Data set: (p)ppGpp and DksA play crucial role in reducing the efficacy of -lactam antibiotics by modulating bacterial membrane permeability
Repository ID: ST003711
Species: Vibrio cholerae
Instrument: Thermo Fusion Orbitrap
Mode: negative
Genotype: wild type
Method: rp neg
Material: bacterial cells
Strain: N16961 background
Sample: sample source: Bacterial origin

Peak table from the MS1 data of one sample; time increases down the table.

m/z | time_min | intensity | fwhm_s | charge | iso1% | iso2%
288.1567 | 3.89 | 4.1e3 | 12 | - | - | -
217.1194 | 3.92 | 3.0e4 | 9 | - | - | -
135.0310 | 3.92 | 2.5e4 | 7 | - | - | -
418.0595 | 3.95 | 3.5e4 | 7 | - | - | -
427.0070 | 3.95 | 3.0e4 | 7 | - | - | -
283.0817 | 3.95 | 2.7e4 | 7 | - | - | -
367.0622 | 3.95 | 2.6e4 | 7 | - | - | -
340.0432 | 3.95 | 2.0e4 | 7 | - | - | -
171.0298 | 3.95 | 1.4e4 | 11 | - | - | -
385.1078 | 3.95 | 9.6e3 | 11 | - | - | -
327.8594 | 3.95 | 6.0e3 | 264 | - | - | -
233.9470 | 3.95 | 3.8e3 | 51 | - | - | -
376.0665 | 3.98 | 2.4e4 | 7 | - | - | -
112.0402 | 3.98 | 3.3e3 | 34 | - | - | -
507.8761 | 4.00 | 4.0e3 | 23 | - | - | -
285.0005 | 4.00 | 3.3e3 | 19 | - | - | -
438.5841 | 4.03 | 2.2e4 | 18 | 2 | 35 | -
335.8911 | 4.03 | 1.7e4 | 264 | - | - | -
603.6617 | 4.03 | 1.7e4 | 11 | - | - | -
188.9331 | 4.03 | 1.2e4 | 230 | - | - | -
90.9954 | 4.03 | 1.2e4 | 60 | - | - | -
123.0086 | 4.03 | 8.7e3 | 338 | - | - | -
114.9897 | 4.03 | 7.3e3 | 64 | - | - | -
343.8674 | 4.03 | 4.5e3 | 51 | - | - | -
488.8290 | 4.03 | 4.5e3 | 19 | - | - | -
232.8588 | 4.03 | 4.2e3 | 18 | - | - | -
256.9207 | 4.03 | 3.8e3 | 37 | - | - | -
112.0038 | 4.03 | 3.2e3 | 27 | - | - | -
136.8928 | 4.03 | 3.0e3 | 21 | - | - | -
155.0712 | 4.03 | 2.9e3 | 25 | - | - | -
207.8368 | 4.06 | 3.3e4 | 60 | - | - | -
332.1465 | 4.06 | 1.6e4 | 7 | - | - | -
232.9319 | 4.06 | 9.3e3 | 147 | - | - | -
225.0381 | 4.06 | 6.8e3 | 9 | - | - | -
223.9629 | 4.06 | 4.8e3 | 51 | - | - | -
141.0192 | 4.06 | 3.1e3 | 9 | - | - | -
393.8499 | 4.06 | 2.9e3 | 12 | - | - | -
127.0148 | 4.09 | 1.8e4 | 414 | - | - | -
500.0960 | 4.09 | 1.2e4 | 11 | - | - | -
240.9029 | 4.09 | 4.6e3 | 19 | - | - | -
258.8191 | 4.09 | 4.3e3 | 25 | - | - | -
237.9078 | 4.09 | 4.0e3 | 42 | - | - | -
264.9346 | 4.09 | 3.7e3 | 19 | - | - | -
662.2171 | 4.12 | 1.3e4 | 9 | - | - | -
223.8396 | 4.12 | 6.0e3 | 83 | - | - | -
124.0402 | 4.12 | 4.6e3 | 65 | - | - | -
208.9367 | 4.12 | 4.2e3 | 16 | - | - | -
403.8785 | 4.12 | 4.0e3 | 11 | - | - | -
163.8394 | 4.12 | 3.8e3 | 44 | - | - | -
173.0455 | 4.12 | 3.8e3 | 11 | - | - | -
167.8366 | 4.12 | 3.8e3 | 19 | - | - | -
147.9390 | 4.12 | 3.7e3 | 30 | - | - | -
524.8489 | 4.12 | 3.7e3 | 12 | - | - | -
152.9253 | 4.12 | 3.4e3 | 14 | - | - | -
146.9340 | 4.12 | 3.0e3 | 14 | - | - | -
118.0225 | 4.12 | 2.9e3 | 18 | - | - | -
375.8781 | 4.15 | 1.5e4 | 71 | - | - | -
492.8056 | 4.15 | 5.1e3 | 19 | - | - | -
146.0457 | 4.15 | 4.4e3 | 21 | - | - | -
283.9134 | 4.15 | 3.1e3 | 37 | - | - | -
162.8933 | 4.15 | 2.9e3 | 19 | - | - | -
192.9288 | 4.18 | 2.6e4 | 71 | - | - | -
83.0500 | 4.18 | 2.1e4 | 9 | - | - | -
91.0115 | 4.18 | 1.4e4 | 55 | - | - | -
147.0120 | 4.18 | 1.1e4 | 11 | - | - | -
421.8837 | 4.18 | 5.9e3 | 67 | - | - | -
324.8811 | 4.18 | 4.2e3 | 51 | - | - | -
88.9879 | 4.18 | 3.8e3 | 19 | - | - | -
511.8531 | 4.18 | 3.7e3 | 16 | - | - | -
330.8994 | 4.18 | 3.3e3 | 7 | - | - | -
262.9119 | 4.18 | 3.1e3 | 67 | - | - | -
225.9266 | 4.18 | 2.5e3 | 14 | - | - | -
560.1453 | 4.21 | 2.3e4 | 9 | 2 | 50 | -
197.8079 | 4.21 | 2.0e4 | 28 | - | - | -
146.9614 | 4.21 | 1.4e4 | 23 | - | - | -
163.8468 | 4.21 | 5.1e3 | 53 | - | - | -
392.8683 | 4.21 | 4.7e3 | 23 | - | - | -
188.8613 | 4.21 | 4.3e3 | 35 | - | - | -
304.9091 | 4.21 | 4.3e3 | 21 | - | - | -
189.8706 | 4.21 | 4.3e3 | 44 | - | - | -
159.0074 | 4.21 | 3.5e3 | 19 | - | - | -
230.5298 | 4.24 | 2.0e4 | 11 | - | - | -
141.0556 | 4.24 | 1.4e4 | 7 | - | - | -
349.0267 | 4.24 | 1.0e4 | 11 | - | - | -
193.0354 | 4.24 | 5.2e3 | 101 | - | - | -
292.9091 | 4.24 | 4.5e3 | 55 | - | - | -
102.9334 | 4.24 | 4.2e3 | 23 | - | - | -
520.9104 | 4.24 | 4.1e3 | 14 | - | - | -
442.0526 | 4.27 | 1.2e4 | 14 | 2 | 50 | -
443.8654 | 4.27 | 1.0e4 | 28 | - | - | -
174.8290 | 4.27 | 3.9e3 | 27 | - | - | -
240.9110 | 4.27 | 3.2e3 | 12 | - | - | -
286.0393 | 4.30 | 2.3e4 | 7 | - | - | -
259.8164 | 4.30 | 2.1e4 | 41 | - | - | -
584.1740 | 4.30 | 1.2e4 | 21 | 2 | 50 | -
153.8998 | 4.30 | 7.2e3 | 60 | - | - | -
253.8270 | 4.30 | 5.1e3 | 34 | - | - | -
468.5088 | 4.30 | 4.5e3 | 11 | - | - | -
91.0141 | 4.33 | 1.8e4 | 30 | - | - | -
607.6426 | 4.33 | 1.4e4 | 7 | 2 | 62 | -
